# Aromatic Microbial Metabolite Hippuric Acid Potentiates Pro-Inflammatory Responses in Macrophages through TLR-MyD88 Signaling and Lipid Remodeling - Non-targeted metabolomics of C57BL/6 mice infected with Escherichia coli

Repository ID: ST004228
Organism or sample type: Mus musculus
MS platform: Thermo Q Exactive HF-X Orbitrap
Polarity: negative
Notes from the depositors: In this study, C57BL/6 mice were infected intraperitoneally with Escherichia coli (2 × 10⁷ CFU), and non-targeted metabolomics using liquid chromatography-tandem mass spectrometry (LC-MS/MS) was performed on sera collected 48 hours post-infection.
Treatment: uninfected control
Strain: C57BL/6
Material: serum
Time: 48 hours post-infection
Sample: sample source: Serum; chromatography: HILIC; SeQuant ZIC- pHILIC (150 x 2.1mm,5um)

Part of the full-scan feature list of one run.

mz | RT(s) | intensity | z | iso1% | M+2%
216.0362 | 501 | 1.1e6 | - | - | -
521.0992 | 501 | 6.7e5 | 1 | 19 | -
503.2115 | 501 | 5.0e5 | 1 | 23 | -
360.0112 | 501 | 3.3e5 | - | - | -
383.1146 | 501 | 2.5e5 | - | - | -
360.1303 | 501 | 2.3e5 | - | - | -
87.0088 | 502 | 4.4e6 | - | - | -
101.0608 | 502 | 1.9e6 | - | - | -
227.1039 | 502 | 7.2e5 | 1 | 10 | -
165.0193 | 502 | 2.7e5 | - | - | -
105.9359 | 502 | 2.3e5 | - | - | -
282.0337 | 504 | 7.3e5 | - | - | -
174.0171 | 505 | 3.8e6 | 1 | 6 | -
425.1113 | 505 | 3.6e6 | 1 | 16 | -
85.0295 | 505 | 3.3e6 | - | - | -
283.0300 | 505 | 2.7e6 | 1 | 10 | 4
463.0938 | 505 | 1.1e6 | 1 | 11 | -
245.0126 | 505 | 8.7e5 | 1 | 14 | -
445.0832 | 505 | 8.6e5 | - | - | -
424.1149 | 505 | 8.4e5 | - | - | -
416.1792 | 505 | 6.6e5 | - | - | -
153.0169 | 505 | 5.2e5 | - | - | -
83.0138 | 505 | 5.0e5 | - | - | -
427.1267 | 505 | 3.8e5 | 1 | 24 | -
275.0234 | 505 | 3.4e5 | - | - | -
407.1673 | 505 | 3.1e5 | - | - | -
277.0331 | 505 | 3.1e5 | - | - | -
462.0976 | 505 | 2.5e5 | - | - | -
371.0833 | 505 | 2.5e5 | - | - | -
188.0929 | 505 | 2.5e5 | - | - | -
377.0025 | 505 | 2.3e5 | - | - | -
129.0193 | 506 | 4.0e6 | - | - | -
118.0510 | 506 | 3.8e6 | - | - | -
546.1733 | 506 | 1.4e6 | - | - | -
288.1204 | 506 | 1.3e6 | 1 | 11 | -
75.0088 | 506 | 1.1e6 | - | - | -
205.0354 | 506 | 9.8e5 | - | - | -
141.0169 | 506 | 7.7e5 | - | - | -
401.0760 | 506 | 7.0e5 | 1 | 18 | -
79.9573 | 506 | 6.0e5 | - | - | -
390.1444 | 506 | 5.1e5 | - | - | -
91.7784 | 506 | 4.6e5 | - | - | -
363.0745 | 506 | 4.2e5 | - | - | -
118.9806 | 506 | 3.8e5 | - | - | -
273.0076 | 506 | 3.5e5 | - | - | -
385.1164 | 506 | 2.9e5 | - | - | -
148.9912 | 506 | 2.4e5 | - | - | -
172.9009 | 506 | 2.4e5 | - | - | -
112.0166 | 507 | 7.3e5 | - | - | -
156.9461 | 507 | 5.1e5 | - | - | -
595.7724 | 507 | 4.5e5 | 2 | 66 | -
132.0666 | 507 | 3.9e5 | - | - | -
302.1362 | 507 | 3.1e5 | - | - | -
146.0823 | 507 | 2.4e5 | - | - | -
126.0031 | 508 | 4.5e6 | - | - | -
239.1152 | 508 | 8.2e5 | - | - | -
115.0036 | 508 | 3.6e5 | - | - | -
417.1884 | 508 | 2.6e5 | - | - | -
349.1619 | 508 | 2.5e5 | - | - | -
147.0299 | 509 | 4.3e6 | - | - | -
242.0520 | 509 | 1.2e6 | - | - | -
206.0106 | 509 | 5.0e5 | - | - | -
193.0354 | 509 | 4.3e5 | - | - | -
201.1246 | 509 | 2.6e5 | - | - | -
299.0538 | 509 | 2.3e5 | - | - | -
126.0114 | 510 | 2.0e6 | - | - | -
335.0955 | 510 | 1.1e6 | - | - | -
303.1249 | 510 | 5.4e5 | - | - | -
605.1752 | 510 | 4.6e5 | - | - | -
271.0042 | 511 | 2.7e6 | - | - | -
124.0176 | 513 | 1.4e6 | - | - | -
124.0000 | 513 | 1.0e6 | - | - | -
492.1206 | 513 | 6.8e5 | - | - | -
382.0484 | 513 | 5.8e5 | - | - | -
123.9817 | 513 | 5.5e5 | - | - | -
177.0405 | 513 | 3.4e5 | - | - | -
74.0247 | 513 | 3.1e5 | - | - | -
123.0616 | 514 | 1.3e6 | - | - | -
123.9951 | 514 | 1.2e6 | - | - | -
306.1003 | 514 | 3.8e5 | - | - | -
187.0612 | 515 | 2.5e5 | - | - | -
171.0064 | 516 | 4.5e6 | - | - | -
123.6063 | 516 | 5.3e5 | - | - | -
124.4104 | 516 | 5.2e5 | - | - | -
185.1547 | 516 | 4.2e5 | - | - | -
501.0476 | 516 | 3.8e5 | - | - | -
135.0451 | 516 | 2.8e5 | - | - | -
218.0105 | 516 | 2.4e5 | - | - | -
111.9472 | 517 | 3.0e6 | - | - | -
499.0521 | 517 | 2.1e6 | - | - | -
81.9531 | 517 | 8.6e5 | - | - | -
624.0674 | 517 | 7.7e5 | - | - | -
78.9590 | 517 | 5.9e5 | - | - | -
874.0976 | 517 | 5.8e5 | - | - | -
225.0617 | 517 | 5.4e5 | - | - | -
749.0823 | 517 | 5.2e5 | - | - | -
80.9652 | 517 | 5.1e5 | - | - | -
76.0186 | 517 | 4.2e5 | - | - | -
250.0213 | 517 | 3.2e5 | - | - | -
179.0513 | 517 | 3.1e5 | - | - | -
253.0566 | 517 | 2.9e5 | - | - | -
226.0487 | 518 | 9.1e5 | - | - | -
506.1253 | 518 | 6.4e5 | - | - | -
90.0278 | 518 | 5.9e5 | - | - | -
966.4614 | 518 | 3.0e5 | - | - | -
305.0698 | 518 | 2.6e5 | - | - | -
143.1077 | 519 | 2.6e6 | - | - | -
124.0035 | 519 | 2.5e6 | - | - | -
123.9965 | 519 | 1.8e6 | 1 | 16 | -
124.0188 | 519 | 1.7e6 | - | - | -
107.0350 | 519 | 5.8e5 | - | - | -
631.1408 | 519 | 5.5e5 | - | - | -
304.0818 | 519 | 3.5e5 | - | - | -
76.0193 | 519 | 3.4e5 | - | - | -
179.0607 | 519 | 2.7e5 | - | - | -
256.0957 | 520 | 4.2e6 | 1 | 10 | -
93.0346 | 520 | 3.9e6 | - | - | -
197.0221 | 520 | 3.1e6 | 1 | 6 | -
436.1593 | 520 | 1.5e6 | 1 | 15 | -
73.0295 | 520 | 1.4e6 | - | - | -
106.9808 | 520 | 5.8e5 | - | - | -
152.9958 | 520 | 3.6e5 | - | - | -
346.1274 | 520 | 2.6e5 | - | - | -
135.9709 | 520 | 2.3e5 | - | - | -
756.1550 | 520 | 2.3e5 | - | - | -
125.0044 | 521 | 2.5e6 | - | - | -
88.0404 | 521 | 1.8e6 | - | - | -
328.1169 | 521 | 1.8e6 | 1 | 10 | -
117.0193 | 521 | 1.1e6 | - | - | -
316.1168 | 521 | 8.1e5 | - | - | -
72.9931 | 523 | 2.4e6 | - | - | -
95.0138 | 523 | 2.2e6 | - | - | -
181.0272 | 523 | 2.5e5 | - | - | -
124.0105 | 524 | 4.1e6 | - | - | -
149.0455 | 524 | 1.8e6 | - | - | -
226.0569 | 524 | 3.8e5 | - | - | -
113.0267 | 524 | 2.9e5 | - | - | -
432.1296 | 524 | 2.9e5 | - | - | -
85.0295 | 525 | 3.7e6 | - | - | -
307.1148 | 525 | 1.1e6 | 1 | 14 | -
228.0814 | 525 | 5.6e5 | - | - | -
98.0070 | 525 | 3.8e5 | - | - | -
299.0986 | 525 | 3.0e5 | - | - | -
153.0169 | 525 | 2.7e5 | - | - | -
130.0509 | 526 | 3.9e6 | - | - | -
99.0087 | 526 | 1.1e6 | - | - | -
112.0166 | 526 | 1.1e6 | - | - | -
387.1653 | 526 | 1.0e6 | - | - | -
277.0590 | 526 | 8.6e5 | - | - | -
125.0242 | 526 | 8.3e5 | - | - | -
179.0516 | 526 | 3.9e5 | - | - | -
353.0961 | 526 | 3.7e5 | - | - | -
187.0724 | 526 | 2.4e5 | - | - | -
219.1755 | 527 | 3.9e6 | - | - | -
131.0349 | 527 | 2.9e6 | - | - | -
83.0139 | 527 | 7.5e5 | - | - | -
102.0278 | 527 | 4.6e5 | - | - | -
97.0295 | 527 | 4.0e5 | - | - | -
277.0331 | 527 | 2.3e5 | - | - | -
408.1448 | 527 | 2.3e5 | - | - | -
125.0177 | 528 | 2.6e6 | 1 | 6 | -
162.0489 | 528 | 7.7e5 | - | - | -
212.0654 | 528 | 4.1e5 | - | - | -
93.0346 | 529 | 4.2e6 | - | - | -
310.1150 | 529 | 2.4e6 | 1 | 10 | -
267.0723 | 529 | 6.2e5 | - | - | -
202.0722 | 529 | 5.0e5 | - | - | -
367.0916 | 529 | 4.4e5 | - | - | -
401.0759 | 529 | 3.6e5 | - | - | -
384.1040 | 529 | 2.9e5 | - | - | -
369.1098 | 530 | 1.5e6 | 1 | 11 | -
92.0475 | 530 | 6.0e5 | - | - | -
268.1040 | 530 | 5.6e5 | - | - | -
91.7774 | 530 | 5.4e5 | - | - | -
261.1318 | 530 | 4.8e5 | - | - | -
131.0592 | 530 | 2.4e5 | - | - | -
138.0196 | 532 | 3.1e6 | - | - | -
96.9698 | 532 | 2.4e6 | - | - | -
84.0091 | 532 | 2.0e6 | - | - | -
112.0516 | 532 | 8.1e5 | - | - | -
392.2015 | 532 | 3.9e5 | - | - | -
159.0299 | 532 | 2.9e5 | - | - | -
118.9806 | 532 | 2.7e5 | - | - | -
299.0878 | 532 | 2.3e5 | - | - | -
86.0010 | 532 | 2.3e5 | - | - | -
283.1138 | 533 | 2.7e6 | 1 | 8 | -
174.9567 | 533 | 2.2e6 | - | - | -
309.1095 | 533 | 1.5e6 | - | - | -
546.1733 | 533 | 1.5e6 | - | - | -
383.1006 | 533 | 1.4e6 | - | - | -
341.1502 | 533 | 8.5e5 | 1 | 13 | -
382.1042 | 533 | 3.3e5 | - | - | -
205.0526 | 533 | 3.2e5 | - | - | -
554.1587 | 533 | 2.6e5 | - | - | -
307.0845 | 533 | 2.5e5 | - | - | -
520.1574 | 533 | 2.3e5 | - | - | -
116.9286 | 534 | 2.4e6 | - | - | -
145.0618 | 534 | 1.7e6 | - | - | -
445.0831 | 534 | 1.1e6 | 1 | 14 | -
555.1551 | 534 | 5.9e5 | 1 | 19 | -
